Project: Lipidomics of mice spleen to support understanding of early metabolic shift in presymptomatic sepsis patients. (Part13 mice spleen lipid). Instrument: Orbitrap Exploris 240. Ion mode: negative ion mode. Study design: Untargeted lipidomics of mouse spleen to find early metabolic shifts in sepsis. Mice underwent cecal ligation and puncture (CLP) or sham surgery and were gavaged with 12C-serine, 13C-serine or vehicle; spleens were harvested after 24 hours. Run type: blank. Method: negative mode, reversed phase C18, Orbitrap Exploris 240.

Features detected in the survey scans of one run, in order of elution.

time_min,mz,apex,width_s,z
0.09,246.852,3.5e4,18,-
0.12,496.103,2.2e4,3,-
0.14,846.735,2.5e4,10,-
0.20,836.718,2.1e4,16,-
0.21,606.809,2.1e4,16,-
0.24,278.829,2.2e4,17,-
0.28,334.939,2.6e4,22,-
0.29,690.778,2.8e4,6,-
0.29,299.919,2.1e4,4,-
0.34,351.942,2.5e4,10,-
0.35,276.713,2.4e4,14,-
0.35,446.906,2.2e4,5,-
0.37,203.845,2.3e4,28,-
0.38,212.882,5.0e4,5,-
0.38,512.167,4.4e4,19,-
0.38,258.916,3.8e4,6,-
0.38,522.196,3.6e4,8,-
0.38,299.919,3.2e4,7,-
0.38,344.865,2.8e4,12,-
0.38,248.887,2.5e4,7,-
0.38,315.965,2.3e4,27,-
0.38,214.880,2.3e4,10,-
0.38,602.795,2.2e4,7,-
0.42,687.773,2.2e4,9,-
0.43,225.002,2.3e4,24,-
0.46,482.810,2.3e4,15,-
0.46,758.765,2.2e4,6,-
0.54,305.936,5.5e4,12,-
0.54,344.864,5.5e4,3,-
0.54,361.889,5.1e4,3,-
0.54,275.824,5.1e4,3,-
0.54,338.894,2.7e4,4,-
0.54,240.871,2.2e4,7,-
0.57,299.919,3.9e4,5,-
0.57,537.857,2.8e4,5,-
0.57,469.870,2.3e4,8,-
0.58,333.938,5.7e4,3,-
0.58,396.891,5.7e4,4,-
0.58,776.814,5.6e4,3,-
0.58,265.951,5.5e4,3,-
0.58,503.881,5.3e4,3,-
0.58,798.812,5.1e4,3,-
0.58,401.925,4.6e4,3,-
0.58,844.803,4.6e4,3,-
0.58,371.901,4.2e4,5,-
0.58,287.002,4.1e4,3,-
0.58,390.892,3.3e4,5,-
0.58,702.810,3.1e4,9,-
0.58,568.836,3.0e4,5,-
0.58,329.085,2.9e4,7,-
0.58,778.810,2.8e4,3,-
0.58,393.894,2.5e4,4,-
0.58,439.888,2.4e4,5,-
0.59,734.828,5.6e4,3,-
0.59,536.884,5.5e4,3,-
0.59,672.860,5.2e4,3,-
0.59,566.903,5.0e4,3,-
0.59,642.836,4.9e4,4,-
0.59,724.810,4.7e4,3,-
0.59,634.891,4.7e4,3,-
0.59,326.903,4.7e4,7,-
0.59,860.787,4.6e4,3,-
0.59,526.867,4.3e4,3,-
0.59,468.896,4.1e4,3,-
0.59,730.825,4.1e4,3,-
0.59,916.799,4.0e4,3,-
0.59,802.817,3.8e4,5,-
0.59,430.928,3.7e4,4,-
0.59,838.785,3.5e4,3,-
0.59,740.846,3.0e4,3,-
0.59,854.772,2.8e4,4,-
0.59,226.987,2.7e4,3,-
0.59,406.881,2.6e4,4,-
0.59,600.854,2.6e4,3,-
0.59,532.866,2.5e4,4,-
0.59,243.947,2.4e4,8,-
0.59,764.783,2.3e4,8,-
0.60,530.867,5.7e4,4,-
0.60,205.014,5.5e4,3,-
0.60,322.904,5.3e4,4,-
0.60,792.795,4.0e4,4,-
0.60,458.880,4.0e4,3,-
0.60,728.811,3.9e4,5,-
0.60,462.879,3.5e4,7,-
0.60,404.881,3.2e4,5,-
0.60,233.943,2.9e4,3,-
0.60,208.971,2.5e4,11,-
0.61,312.982,5.6e4,3,-
0.61,560.886,4.7e4,6,-
0.61,628.874,4.0e4,6,-
0.61,261.914,4.0e4,5,-
0.61,436.877,3.9e4,10,-
0.61,520.850,3.6e4,5,-
0.61,395.908,3.3e4,9,-
0.61,990.743,3.2e4,4,-
0.61,696.861,3.2e4,5,-
0.61,387.860,3.1e4,3,-
0.61,302.985,2.9e4,3,-
0.61,764.848,2.8e4,4,-
0.61,334.898,2.6e4,6,-
0.62,222.985,5.4e4,14,-
0.62,492.899,4.9e4,7,-
0.62,329.901,4.2e4,5,-
0.62,300.902,4.0e4,20,-
0.62,842.796,3.9e4,6,-
0.62,248.981,3.8e4,6,-
0.62,634.823,3.7e4,7,-
0.62,220.986,3.7e4,5,-
0.62,327.015,3.6e4,3,-
0.62,452.862,3.6e4,12,-
0.62,384.875,3.4e4,13,-
0.62,297.004,3.0e4,9,-
0.62,319.873,2.9e4,3,-
0.62,247.984,2.7e4,3,-
0.62,219.990,2.4e4,5,-
0.62,327.921,2.3e4,12,-
0.63,447.134,5.4e4,3,-
0.63,566.835,4.6e4,4,-
0.63,660.825,3.9e4,7,-
0.63,498.848,3.6e4,5,-
0.63,690.843,3.2e4,3,-
0.63,780.763,3.1e4,3,-
0.63,650.809,2.6e4,4,-
0.63,527.847,2.4e4,9,-
0.63,594.836,2.1e4,7,-
0.64,201.113,5.4e4,3,-
0.64,424.911,5.2e4,8,1
0.64,459.859,3.2e4,7,-
0.64,582.820,3.0e4,5,-
0.64,622.856,2.9e4,11,-
0.64,258.916,2.4e4,5,-
0.65,289.906,5.0e4,3,-
0.65,405.925,4.5e4,3,-
0.65,774.809,4.1e4,8,-
0.65,339.956,3.7e4,3,-
0.65,514.833,3.5e4,7,-
0.65,385.961,3.2e4,3,-
0.65,291.903,3.0e4,3,-
0.65,283.007,2.8e4,3,-
0.65,696.794,2.4e4,15,-
0.65,427.858,2.4e4,6,-
0.65,657.804,2.3e4,6,-
0.66,299.026,4.9e4,5,-
0.66,365.904,4.8e4,3,-
0.66,554.869,4.5e4,17,-
0.66,377.929,2.8e4,3,-
0.66,334.939,2.7e4,16,-
0.68,433.006,3.6e4,7,-
0.69,212.786,2.4e4,30,-
0.69,722.795,2.1e4,15,-
0.71,507.025,5.6e4,4,-
0.71,479.944,5.2e4,3,-
0.71,283.191,4.9e4,6,-
0.71,373.045,4.1e4,5,-
0.71,227.129,3.6e4,3,-
0.71,279.895,3.5e4,13,-
0.71,311.083,2.9e4,4,-
0.71,285.207,2.7e4,7,-
0.71,299.186,2.4e4,6,-
0.71,836.779,2.2e4,13,-
0.72,439.923,4.5e4,4,-
0.72,441.920,4.3e4,3,-
0.72,362.934,2.5e4,5,-
0.72,315.853,2.4e4,5,-
0.73,212.882,2.5e4,21,-
0.74,253.773,4.2e4,16,-
0.74,425.933,3.5e4,3,-
0.74,318.852,3.1e4,35,-
0.74,304.902,3.0e4,19,-
0.74,784.765,2.9e4,7,-
0.75,405.011,5.0e4,5,-
0.75,367.918,4.7e4,3,-
0.75,396.959,4.6e4,3,-
0.75,257.768,4.4e4,13,-
0.75,371.041,4.3e4,6,-
0.75,328.956,3.4e4,3,-
0.75,718.779,2.7e4,5,-
0.75,272.959,2.7e4,37,-
0.75,310.905,2.3e4,6,-
0.75,291.884,2.3e4,9,-
0.76,255.770,5.3e4,23,-
0.76,313.856,4.6e4,10,-
0.76,212.954,3.0e4,3,-
0.76,519.850,2.1e4,10,-
0.78,535.038,5.6e4,3,-
0.78,576.803,4.8e4,11,-
0.78,216.780,4.2e4,15,-
0.78,453.842,3.7e4,25,-
0.78,391.872,3.4e4,25,-
0.78,521.830,2.9e4,27,-
0.78,589.818,2.5e4,15,-
0.78,503.863,2.1e4,9,-
0.79,257.176,5.6e4,3,-
0.79,431.184,5.2e4,3,-
0.79,456.014,5.2e4,3,-
0.79,236.759,4.8e4,13,-
0.79,214.783,4.8e4,42,-
0.79,438.098,4.7e4,3,-
0.79,553.963,4.6e4,3,-
0.79,326.755,3.9e4,15,-
